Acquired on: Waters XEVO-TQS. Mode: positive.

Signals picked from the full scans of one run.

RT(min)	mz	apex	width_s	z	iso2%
4.06	181.303	2.8e7	173	-	-
4.08	180.983	4.8e7	180	-	-
4.08	181.047	4.6e7	181	-	-
4.08	180.791	4.4e7	169	-	-
4.10	262.608	1.9e7	97	-	-
4.11	263.120	2.1e7	96	-	-
4.13	181.111	4.3e7	185	-	-
4.13	180.727	3.7e7	187	-	-
4.13	140.329	3.6e7	117	-	-
4.15	144.811	1.8e7	216	-	-
4.17	181.239	3.9e7	194	-	-
4.17	181.367	1.9e7	125	-	-
4.20	139.945	7.0e7	141	-	-
4.22	262.864	2.2e7	92	-	-
4.30	144.939	1.8e7	229	-	-
4.50	356.841	2.3e7	249	-	-
4.50	262.800	2.2e7	94	-	-
4.51	128.933	3.5e7	8	-	-
4.51	128.805	3.3e7	7	-	-
4.51	129.061	3.2e7	9	-	-
4.51	128.869	2.9e7	12	-	-
4.51	128.677	2.9e7	10	-	-
4.51	128.997	2.9e7	9	-	-
4.51	129.189	2.9e7	9	-	-
4.51	128.741	2.8e7	14	-	-
4.51	129.125	2.8e7	14	-	-
4.51	262.992	2.4e7	94	-	-
4.51	128.613	2.4e7	8	-	-
4.51	263.056	2.3e7	81	-	-
4.51	262.672	2.1e7	98	-	-
4.51	356.649	2.1e7	260	-	-
4.51	128.549	2.1e7	25	-	-
4.51	129.253	1.9e7	12	-	-
4.51	144.747	1.9e7	239	-	-
4.51	262.544	1.8e7	79	-	-
4.53	263.184	2.4e7	85	-	-
4.53	145.003	2.0e7	252	-	-
4.75	356.585	2.0e7	239	-	-
4.75	357.033	2.0e7	231	-	-
4.79	180.663	3.4e7	194	-	-
4.93	358.953	2.4e7	258	-	-
4.95	358.761	2.6e7	258	-	-
4.95	356.777	2.3e7	243	-	-
4.95	356.521	2.0e7	229	-	-
4.97	356.969	2.2e7	231	-	-
5.08	356.905	2.3e7	259	-	-
5.17	358.825	2.7e7	253	-	-
5.24	358.697	2.7e7	245	-	-
5.26	798.511	1.9e7	245	-	-
5.28	357.097	1.9e7	224	-	-
5.33	268.242	4.2e7	287	-	-
5.33	268.306	3.0e7	322	-	-
5.33	359.082	2.1e7	260	-	-
5.37	798.703	1.9e7	270	-	-
5.46	358.633	2.6e7	263	-	-
5.50	798.575	1.8e7	255	-	-
5.61	358.505	2.8e7	260	-	-
5.64	799.087	1.8e7	252	-	-
5.72	358.890	2.5e7	244	-	-
5.72	268.370	2.0e7	420	-	-
5.77	358.313	1.9e7	257	-	-
5.77	798.639	1.9e7	247	-	-
5.84	356.713	2.1e7	258	-	-
5.86	268.178	5.0e7	277	-	-
5.86	269.650	4.1e7	260	-	-
5.90	358.377	2.3e7	268	-	-
5.93	358.569	2.6e7	259	-	-
5.93	359.018	2.4e7	255	-	-
6.04	798.831	1.8e7	261	-	-
6.06	799.151	1.8e7	241	-	-
6.15	267.602	4.5e7	259	-	-
6.21	686.243	2.0e7	174	-	-
6.23	798.895	1.8e7	282	-	-
6.28	267.794	5.8e7	264	-	-
6.28	267.986	5.8e7	275	-	-
6.28	267.922	5.7e7	268	-	-
6.28	270.290	2.5e7	247	-	-
6.28	686.307	1.9e7	172	-	-
6.30	269.394	2.1e7	275	-	-
6.32	270.034	4.5e7	263	-	-
6.37	760.811	1.9e7	172	-	-
6.37	799.023	1.8e7	262	-	-
6.39	760.491	2.2e7	269	-	-
6.41	760.747	1.8e7	180	-	-
6.43	759.019	3.6e7	208	-	-
6.43	760.363	2.3e7	221	-	-
6.44	760.299	2.6e7	197	-	-
6.48	758.635	3.4e7	217	-	-
6.48	757.483	3.3e7	199	-	-
6.48	798.767	1.8e7	281	-	-
6.50	359.146	1.8e7	204	-	-
6.52	758.955	3.5e7	214	-	-
6.54	269.778	4.6e7	260	-	-
6.54	270.098	4.4e7	262	-	-
6.54	760.171	2.9e7	236	-	-
6.55	757.547	3.6e7	223	-	-
6.55	757.419	2.7e7	177	-	-
6.55	757.355	2.0e7	201	-	-
6.59	759.851	3.2e7	216	-	-
6.59	760.619	1.8e7	145	-	-
6.63	759.339	3.4e7	196	-	-
6.64	759.211	3.2e7	221	-	-
6.64	759.403	3.0e7	215	-	-
6.64	358.441	2.5e7	264	-	-
6.64	760.427	2.1e7	457	-	-
6.64	760.683	1.8e7	182	-	-
6.66	761.003	1.8e7	141	-	-
6.70	269.970	4.6e7	261	-	-
6.70	269.586	3.9e7	257	-	-
6.70	267.410	2.5e7	241	-	-
6.75	759.531	3.1e7	221	-	-
6.79	758.571	3.3e7	224	-	-
6.79	760.555	1.9e7	215	-	-
6.83	760.235	2.7e7	228	-	-
6.84	759.083	3.4e7	211	-	-
6.92	267.666	4.6e7	260	-	-
6.92	269.714	4.2e7	256	-	-
6.92	267.538	3.9e7	248	-	-
6.95	268.050	6.1e7	271	-	-
6.97	267.858	5.7e7	265	-	-
6.97	269.842	4.5e7	260	-	-
6.97	270.162	4.1e7	240	-	-
6.97	178.678	3.8e7	210	-	-
6.97	269.458	3.0e7	257	-	-
6.97	179.382	1.9e7	191	-	-
6.99	268.114	5.9e7	273	-	-
6.99	269.906	4.6e7	267	-	-
6.99	269.522	3.8e7	244	-	-
7.01	758.507	3.4e7	216	-	-
7.01	760.043	3.1e7	223	-	-
7.01	759.659	3.0e7	221	-	-
7.01	759.467	3.0e7	214	-	-
7.08	178.934	4.9e7	218	-	-
7.08	178.998	4.7e7	210	-	-
7.08	179.126	4.7e7	199	-	-
7.08	179.190	4.5e7	215	-	-
7.08	178.870	4.4e7	215	-	-
7.08	179.254	4.2e7	214	-	-
7.10	178.614	3.2e7	229	-	-
7.14	267.730	5.3e7	264	-	-
7.15	267.474	3.6e7	256	-	-
7.15	270.226	3.2e7	262	-	-
7.19	178.806	4.4e7	218	-	-
7.21	179.062	4.8e7	206	-	-
7.21	179.318	3.1e7	197	-	-
7.23	178.550	2.7e7	197	-	-
7.30	178.742	4.0e7	210	-	-
7.34	162.097	2.2e7	252	-	-
7.43	161.649	1.8e7	62	-	-
7.46	343.910	1.9e7	57	-	-
7.57	341.477	2.8e7	198	-	-
7.57	250.381	1.8e7	16	-	-
7.61	252.621	3.3e7	200	-	-
7.63	250.829	4.2e7	191	-	-
7.63	250.637	3.6e7	194	-	-
7.63	760.875	1.7e7	149	-	-
7.63	145.003	1.7e7	153	-	-
7.70	622.234	2.3e7	164	-	-
7.70	117.985	1.9e7	122	-	-
7.74	339.749	2.4e7	204	-	-
7.74	150.125	1.8e7	21	-	-
7.76	253.133	3.1e7	190	-	-
7.76	144.811	1.8e7	122	-	-
7.79	118.049	2.1e7	106	-	-
7.79	118.177	2.0e7	121	-	-
7.79	117.857	1.8e7	85	-	-
7.79	750.954	1.8e7	153	-	-
7.79	750.762	1.7e7	130	-	-
7.81	750.890	2.0e7	145	-	-
7.81	750.826	1.9e7	143	-	-
7.83	252.685	3.6e7	192	-	-
7.85	162.161	2.1e7	259	-	-
7.85	751.018	1.8e7	153	-	-
7.85	253.261	1.7e7	126	-	-
7.88	180.855	2.0e7	74	-	-
7.90	179.190	3.4e7	113	-	-
7.90	267.410	1.7e7	16	-	-
7.92	324.833	2.3e7	111	-	-
7.92	534.413	2.0e7	200	-	-
7.96	324.897	2.0e7	109	-	-
7.97	181.175	2.1e7	79	-	-
7.97	234.056	2.1e7	103	-	-
7.97	621.786	1.8e7	109	-	-
7.97	324.449	1.8e7	101	-	-
7.97	322.913	1.7e7	55	-	-
7.99	251.085	3.9e7	200	-	-
7.99	490.053	2.0e7	159	-	-
7.99	145.131	1.7e7	121	-	-
8.01	233.608	1.8e7	99	-	-
8.01	180.791	1.7e7	73	-	-
8.03	251.213	2.6e7	189	-	-
8.03	324.705	2.2e7	106	-	-
8.03	666.080	1.8e7	125	-	-
8.08	577.876	2.0e7	202	-	-
8.08	622.426	1.9e7	123	-	-
8.16	324.513	1.8e7	104	-	-
8.17	490.245	2.0e7	189	-	-
8.19	578.068	2.2e7	233	-	-
8.21	235.912	2.4e7	104	-	-
8.21	578.004	2.2e7	237	-	-
8.21	162.225	2.1e7	180	-	-
8.21	234.120	1.9e7	95	-	-
8.25	252.493	2.7e7	189	-	-
8.25	235.656	1.9e7	91	-	-
8.25	665.824	1.8e7	69	-	-
8.26	161.905	2.1e7	250	-	-
8.26	622.362	2.0e7	153	-	-
8.26	236.104	1.8e7	86	-	-
8.28	178.742	2.9e7	119	-	-
8.28	161.969	2.2e7	249	-	-
8.28	149.868	2.0e7	85	-	-
8.28	235.976	1.9e7	99	-	-
8.30	233.736	2.1e7	104	-	-
8.32	233.672	2.0e7	95	-	-
8.32	150.253	1.9e7	68	-	-
8.32	144.875	1.8e7	76	-	-
8.34	233.864	2.2e7	101	-	-
8.36	161.777	2.0e7	261	-	-
8.36	180.919	1.8e7	73	-	-
8.36	666.208	1.7e7	144	-	-
8.37	235.848	1.9e7	99	-	-
8.39	621.978	2.1e7	142	-	-
8.39	118.113	2.0e7	114	-	-
8.41	534.349	2.0e7	263	-	-
8.41	235.784	1.9e7	97	-	-
8.43	578.324	2.1e7	208	-	-
8.43	578.388	2.0e7	205	-	-
8.43	150.125	2.0e7	57	-	-
8.45	490.117	2.1e7	212	-	-
8.45	150.317	1.8e7	55	-	-
8.47	489.989	1.9e7	127	-	-
8.48	489.925	1.8e7	123	-	-
8.50	236.040	2.1e7	94	-	-
8.50	118.241	2.1e7	101	-	-
8.50	533.965	2.0e7	232	-	-
8.52	621.914	2.1e7	162	-	-
8.52	622.298	1.9e7	174	-	-
8.54	534.285	2.2e7	243	-	-
8.54	181.111	1.9e7	84	-	-
8.54	322.721	1.9e7	69	-	-
8.56	178.934	3.6e7	108	-	-
8.56	666.016	1.9e7	93	-	-
8.59	710.118	1.8e7	64	-	-
8.63	622.042	2.0e7	151	-	-
8.63	621.850	1.9e7	122	-	-
8.65	578.196	2.2e7	233	-	-
8.65	233.928	2.2e7	101	-	-
8.65	534.221	2.1e7	255	-	-
8.65	235.720	1.9e7	101	-	-
8.65	490.181	1.9e7	200	-	-
8.65	577.812	1.8e7	131	-	-
8.67	162.033	2.3e7	256	-	-
8.68	666.336	1.7e7	118	-	-
8.70	235.592	2.0e7	79	-	-
8.70	490.373	1.8e7	117	-	-
8.72	666.272	1.8e7	132	-	-
8.72	117.921	1.8e7	99	-	-
8.74	534.029	2.2e7	245	-	-
8.76	534.093	2.1e7	241	-	-
8.76	533.773	1.8e7	122	-	-
8.77	622.106	2.1e7	153	-	-
8.77	161.841	2.0e7	248	-	-
8.79	150.060	2.0e7	60	-	-
8.79	161.713	1.9e7	165	-	-
8.79	533.901	1.9e7	185	-	-
8.79	161.649	1.8e7	81	-	-
8.79	149.996	1.7e7	83	-	-
8.83	179.318	2.4e7	87	-	-
8.85	178.870	3.8e7	105	-	-
8.85	179.062	3.7e7	115	-	-
8.85	178.806	3.6e7	110	-	-
8.85	181.047	1.8e7	80	-	-
8.88	577.940	2.0e7	226	-	-
8.88	490.309	1.8e7	167	-	-
8.90	534.157	2.4e7	262	-	-
8.90	178.550	2.1e7	85	-	-
8.90	622.170	2.1e7	225	-	-
8.90	578.452	1.8e7	140	-	-
8.92	178.998	4.1e7	104	-	-
8.92	179.126	3.9e7	110	-	-
8.92	179.254	3.2e7	117	-	-
8.92	178.678	2.9e7	93	-	-
8.92	178.614	2.7e7	91	-	-
8.92	578.260	2.2e7	239	-	-
8.92	180.983	1.9e7	80	-	-
8.94	578.132	2.3e7	243	-	-
8.96	533.837	1.9e7	143	-	-
9.05	233.992	2.2e7	105	-	-
9.10	251.277	1.7e7	134	-	-
9.12	250.701	4.0e7	193	-	-
9.12	252.429	2.2e7	169	-	-
9.14	250.893	4.3e7	184	-	-
9.14	251.021	4.1e7	188	-	-
9.14	252.749	3.7e7	178	-	-
9.14	252.557	3.0e7	188	-	-
9.14	233.800	2.1e7	101	-	-
9.14	324.577	1.9e7	106	-	-
9.14	250.381	1.7e7	88	-	-
9.16	324.641	2.0e7	110	-	-
9.16	341.285	1.9e7	147	-	-
9.16	362.666	1.8e7	20	-	-
9.16	326.626	1.8e7	104	-	-
9.18	250.765	4.0e7	199	-	-
9.18	251.149	3.3e7	182	-	-
9.18	250.445	2.7e7	190	-	-
9.18	324.961	2.1e7	109	-	-
9.18	325.025	2.0e7	101	-	-
9.19	250.957	4.0e7	199	-	-
9.19	252.877	3.9e7	192	-	-
9.19	252.813	3.6e7	184	-	-
9.19	250.573	3.3e7	190	-	-
9.19	611.161	2.1e7	11	-	-
9.19	324.769	2.0e7	114	-	-
9.19	611.801	1.8e7	7	-	-
9.21	252.941	3.7e7	193	-	-
9.21	253.069	3.6e7	188	-	-
9.21	253.005	3.5e7	197	-	-
9.21	341.669	3.1e7	194	-	-
9.21	340.005	2.4e7	36	-	-
9.21	609.433	2.0e7	11	-	-
9.23	683.810	1.3e8	121	-	-
9.23	250.509	3.0e7	179	-	-
9.23	341.413	2.8e7	177	-	-
9.23	253.197	2.7e7	192	-	-
9.23	339.941	2.5e7	193	-	-
9.23	610.585	2.1e7	15	-	-
9.23	611.929	1.9e7	12	-	-
9.23	269.458	1.9e7	90	-	-
9.25	683.938	1.3e8	125	-	-
9.25	684.002	1.3e8	127	-	-
9.25	684.643	1.2e8	19	-	-
9.25	685.923	9.9e7	20	-	-
9.25	686.627	5.0e7	19	-	-
9.25	687.075	4.5e7	27	-	-
9.25	687.267	4.2e7	15	-	-
9.25	687.395	2.9e7	14	-	-
9.25	687.971	2.3e7	9	-	-
9.25	342.117	2.2e7	193	-	-
9.25	339.493	2.1e7	140	-	-
9.27	684.066	1.3e8	125	-	-
9.27	684.130	1.3e8	120	-	-
9.27	683.874	1.3e8	126	-	-
9.27	683.618	1.3e8	27	-	-
9.27	684.322	1.3e8	21	-	-
9.27	684.387	1.3e8	26	-	-
9.27	684.771	1.2e8	19	-	-
9.27	685.027	1.2e8	20	-	-
9.27	685.219	1.1e8	17	-	-
9.27	685.539	9.8e7	17	-	-
9.27	685.347	9.6e7	19	-	-
9.27	686.307	7.2e7	19	-	-
9.27	686.371	6.9e7	21	-	-
9.27	686.435	6.6e7	17	-	-
9.27	686.499	5.0e7	26	-	-
9.27	686.563	4.8e7	23	-	-
9.27	686.883	4.7e7	19	-	-
9.27	687.011	4.5e7	19	-	-
9.27	341.797	3.5e7	42	-	-
9.27	341.605	3.3e7	187	-	-
9.27	341.861	3.3e7	44	-	-
9.27	339.685	2.6e7	165	-	-
9.27	339.813	2.6e7	178	-	-
9.27	339.557	2.5e7	180	-	-
9.27	339.877	2.4e7	185	-	-
9.27	687.779	2.3e7	10	-	-
9.27	687.715	2.2e7	8	-	-
9.27	611.993	2.0e7	8	-	-
9.27	611.225	1.9e7	9	-	-
9.27	611.865	1.8e7	8	-	-
9.27	611.737	1.7e7	10	-	-
9.27	388.016	1.7e7	58	-	-
9.28	684.195	1.3e8	81	-	-
9.28	683.682	1.3e8	98	-	-
9.28	683.746	1.3e8	121	-	-
9.28	757.995	1.3e8	35	-	-
9.28	757.931	1.3e8	38	-	-
9.28	757.867	1.3e8	40	-	-
9.28	757.803	1.3e8	40	-	-
9.28	757.739	1.3e8	35	-	-
9.28	758.059	1.3e8	34	-	-
9.28	684.258	1.3e8	23	-	-
9.28	683.554	1.3e8	21	-	-
9.28	684.450	1.3e8	20	-	-
9.28	684.899	1.2e8	21	-	-
9.28	684.514	1.2e8	21	-	-
9.28	683.490	1.2e8	19	-	-
9.28	684.963	1.2e8	20	-	-
9.28	684.835	1.2e8	20	-	-
9.28	684.706	1.2e8	22	-	-
9.28	685.091	1.2e8	19	-	-
9.28	684.579	1.2e8	23	-	-
9.28	685.155	1.1e8	19	-	-
9.28	685.283	1.0e8	17	-	-
9.28	683.426	1.0e8	17	-	-
9.28	685.475	1.0e8	21	-	-
9.28	685.731	9.9e7	19	-	-
9.28	685.987	9.7e7	17	-	-
9.28	685.795	9.7e7	21	-	-
9.28	685.859	9.7e7	20	-	-
9.28	685.411	9.4e7	21	-	-
